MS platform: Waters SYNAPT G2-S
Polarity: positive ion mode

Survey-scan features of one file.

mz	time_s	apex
646.3295	354	2.8e3
230.1593	354	2.3e3
711.3090	354	2.3e3
727.2837	354	2.2e3
231.1738	354	1.6e3
527.1878	354	1.5e3
538.2565	359	5.9e3
397.3083	359	5.4e3
531.3058	359	4.9e3
536.2630	359	3.7e3
415.3177	359	3.7e3
441.1855	359	3.3e3
597.3389	359	2.7e3
615.3483	359	2.4e3
118.0863	359	1.8e3
523.2851	359	1.6e3
453.2082	359	1.4e3
258.2781	359	1.3e3
554.2741	362	1.1e4
429.2597	362	1.1e4
116.0706	362	9.6e3
427.1710	362	8.3e3
411.1974	362	6.3e3
164.0565	362	6.2e3
285.1222	362	5.7e3
246.1228	362	4.6e3
393.2381	362	3.5e3
302.1486	362	3.5e3
459.1975	362	3.1e3
721.5033	362	2.7e3
266.1379	362	2.7e3
553.2383	362	2.6e3
378.1706	362	2.5e3
230.2475	362	2.2e3
514.5321	362	2.2e3
835.2365	362	2.1e3
576.2596	362	2.0e3
311.1993	362	1.9e3
155.0101	362	1.8e3
310.2011	362	1.8e3
